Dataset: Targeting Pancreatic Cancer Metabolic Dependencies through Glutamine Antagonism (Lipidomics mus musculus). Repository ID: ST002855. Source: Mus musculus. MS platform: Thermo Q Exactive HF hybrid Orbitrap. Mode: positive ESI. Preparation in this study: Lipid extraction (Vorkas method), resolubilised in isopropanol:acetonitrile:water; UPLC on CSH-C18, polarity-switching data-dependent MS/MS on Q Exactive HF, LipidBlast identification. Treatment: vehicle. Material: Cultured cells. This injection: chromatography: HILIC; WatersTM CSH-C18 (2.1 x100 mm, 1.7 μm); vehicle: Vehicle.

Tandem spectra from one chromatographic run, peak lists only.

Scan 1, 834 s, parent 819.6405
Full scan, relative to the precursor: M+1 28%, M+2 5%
60.082 (5), 71.074 (6), 86.097 (29), 87.100 (4), 98.985 (14), 104.107 (4), 125.000 (21), 184.074 (100), 185.077 (12), 303.864 (6), 597.191 (3), 760.587 (5), 761.438 (5), 761.590 (100)

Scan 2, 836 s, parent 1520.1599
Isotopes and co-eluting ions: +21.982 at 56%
125.000 (17), 167.503 (6), 184.073 (59), 303.866 (10), 309.975 (6), 417.563 (7), 1520.169 (100)

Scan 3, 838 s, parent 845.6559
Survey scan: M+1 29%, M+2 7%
60.081 (4), 71.074 (9), 86.097 (36), 98.985 (15), 125.000 (22), 184.073 (100), 185.076 (10), 281.999 (3), 786.589 (4), 787.605 (86)

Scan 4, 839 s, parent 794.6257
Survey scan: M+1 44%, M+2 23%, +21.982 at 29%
56.050 (3), 60.082 (5), 71.074 (8), 86.097 (38), 98.985 (15), 104.108 (4), 125.000 (21), 184.074 (100), 653.549 (3), 794.628 (85)

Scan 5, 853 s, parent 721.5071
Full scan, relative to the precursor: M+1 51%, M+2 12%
59.061 (100), 184.074 (2), 303.863 (3), 721.506 (29)

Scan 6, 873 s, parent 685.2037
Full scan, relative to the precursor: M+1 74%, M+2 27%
73.048 (21), 91.058 (44), 114.074 (24), 167.055 (9), 225.042 (8), 239.095 (7), 285.009 (6), 299.063 (6), 356.069 (4), 359.029 (10), 360.027 (10), 429.089 (9), 430.090 (10), 685.204 (100)

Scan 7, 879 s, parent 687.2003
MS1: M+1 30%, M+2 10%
73.047 (20), 91.058 (37), 114.074 (18), 167.055 (7), 225.043 (5), 227.022 (5), 359.029 (8), 360.029 (9), 361.028 (7), 362.025 (5), 430.094 (4), 431.087 (5), 432.085 (5), 687.203 (100)

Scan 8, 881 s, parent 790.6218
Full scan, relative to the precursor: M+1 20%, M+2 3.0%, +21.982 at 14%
60.082 (8), 71.074 (10), 72.077 (2), 86.097 (40), 87.101 (9), 98.985 (17), 125.000 (26), 126.004 (2), 184.074 (91), 185.077 (25), 186.078 (9), 790.625 (100)

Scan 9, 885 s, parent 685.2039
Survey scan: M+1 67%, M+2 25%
73.048 (22), 91.058 (46), 114.074 (21), 167.056 (13), 225.043 (9), 239.095 (10), 240.096 (6), 285.011 (7), 299.062 (7), 359.029 (11), 360.028 (14), 429.092 (7), 430.093 (11), 685.205 (100)

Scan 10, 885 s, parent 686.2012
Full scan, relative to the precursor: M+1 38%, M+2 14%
73.048 (20), 91.058 (44), 114.074 (22), 167.055 (8), 225.044 (5), 239.095 (6), 285.009 (6), 313.302 (4), 359.028 (9), 360.029 (5), 361.025 (10), 429.087 (6), 431.086 (13), 686.203 (100)

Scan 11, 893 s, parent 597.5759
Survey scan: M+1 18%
53.334 (3), 59.061 (100), 59.523 (3), 60.064 (5), 76.330 (3), 88.155 (3), 105.233 (3), 108.154 (3), 153.973 (3)

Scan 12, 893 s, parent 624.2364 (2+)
73.048 (30), 91.058 (58), 114.074 (27), 167.055 (33), 221.084 (15), 225.043 (63), 227.022 (19), 239.095 (100), 295.103 (41), 299.061 (24), 369.122 (34), 443.140 (8), 607.210 (23), 624.237 (39)

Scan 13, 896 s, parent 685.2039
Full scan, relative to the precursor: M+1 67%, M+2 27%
73.048 (19), 91.058 (44), 114.074 (26), 167.056 (11), 225.042 (9), 226.044 (5), 239.095 (8), 285.009 (6), 299.062 (6), 359.028 (15), 360.029 (13), 429.087 (8), 430.090 (10), 685.205 (100)

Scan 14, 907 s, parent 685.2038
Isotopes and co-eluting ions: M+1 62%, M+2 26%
73.048 (16), 91.058 (45), 114.074 (29), 167.056 (9), 225.044 (10), 227.023 (9), 239.096 (7), 286.009 (6), 356.071 (4), 359.030 (12), 360.030 (14), 429.089 (8), 430.090 (12), 685.205 (100)

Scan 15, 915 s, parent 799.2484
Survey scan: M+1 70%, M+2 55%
59.061 (100), 640.072 (3), 645.001 (2)

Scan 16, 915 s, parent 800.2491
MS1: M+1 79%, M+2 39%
59.061 (100), 60.064 (3), 77.884 (2), 161.862 (2), 184.074 (3), 347.199 (2), 515.607 (3), 746.391 (2)

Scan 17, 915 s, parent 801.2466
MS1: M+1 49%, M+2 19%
59.061 (100), 60.064 (4), 126.845 (2), 133.951 (3), 184.073 (3), 193.238 (2), 303.820 (4), 690.074 (2), 748.226 (3), 779.427 (3)

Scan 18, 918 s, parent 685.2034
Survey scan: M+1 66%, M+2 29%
73.048 (23), 91.058 (54), 114.074 (28), 167.055 (11), 225.042 (12), 239.094 (13), 299.061 (5), 359.027 (13), 360.030 (13), 417.125 (4), 429.088 (8), 430.087 (10), 567.773 (4), 685.205 (100)

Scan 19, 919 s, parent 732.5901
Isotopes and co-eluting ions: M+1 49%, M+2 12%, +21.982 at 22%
55.904 (4), 57.034 (15), 57.071 (37), 71.086 (32), 85.102 (16), 187.817 (4), 318.153 (5), 591.573 (100), 732.587 (54)

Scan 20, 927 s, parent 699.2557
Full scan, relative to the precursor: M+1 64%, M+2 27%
73.048 (44), 91.058 (90), 114.074 (41), 167.056 (48), 225.043 (64), 227.022 (29), 239.095 (96), 240.097 (38), 295.104 (32), 296.104 (32), 299.062 (38), 300.063 (28), 370.124 (42), 699.256 (100)

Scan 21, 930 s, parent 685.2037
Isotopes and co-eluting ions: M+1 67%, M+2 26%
73.048 (20), 91.058 (46), 92.057 (4), 114.074 (26), 126.169 (4), 167.056 (9), 225.043 (9), 226.044 (4), 239.095 (9), 285.010 (8), 359.029 (12), 360.029 (11), 430.089 (7), 685.204 (100)

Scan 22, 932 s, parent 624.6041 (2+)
59.061 (100), 218.929 (2), 303.820 (3), 406.965 (2)

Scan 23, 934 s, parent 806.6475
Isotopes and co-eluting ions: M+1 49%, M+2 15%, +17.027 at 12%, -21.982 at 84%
62.976 (10), 97.028 (11), 534.437 (10), 612.192 (12), 773.245 (13), 806.646 (100)

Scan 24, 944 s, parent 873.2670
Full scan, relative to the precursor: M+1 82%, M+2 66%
93.037 (73), 121.152 (70), 295.841 (73), 555.043 (76), 873.260 (100)

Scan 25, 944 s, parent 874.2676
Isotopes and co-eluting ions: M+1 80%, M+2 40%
86.448 (100), 97.547 (98), 103.599 (84), 255.828 (92), 784.174 (92)

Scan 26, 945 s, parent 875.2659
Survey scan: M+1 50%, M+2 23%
112.035 (53), 155.981 (57), 174.824 (50), 550.595 (59), 875.262 (100)

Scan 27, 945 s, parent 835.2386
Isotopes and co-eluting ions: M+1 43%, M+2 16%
73.047 (17), 91.058 (41), 114.074 (22), 167.055 (10), 239.095 (8), 267.002 (6), 287.007 (7), 299.062 (9), 300.062 (7), 301.057 (6), 355.070 (6), 356.069 (8), 357.067 (9), 835.243 (100)

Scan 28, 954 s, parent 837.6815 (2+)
71.074 (5), 83.338 (1), 83.490 (1), 86.097 (14), 104.335 (1), 117.238 (1), 146.982 (8), 218.541 (1), 654.615 (7), 778.608 (3), 837.683 (100)

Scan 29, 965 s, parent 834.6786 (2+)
90.015 (1), 93.576 (1), 225.422 (1), 556.699 (1), 834.680 (100)

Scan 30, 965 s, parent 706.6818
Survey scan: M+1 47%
59.061 (100), 706.679 (2)
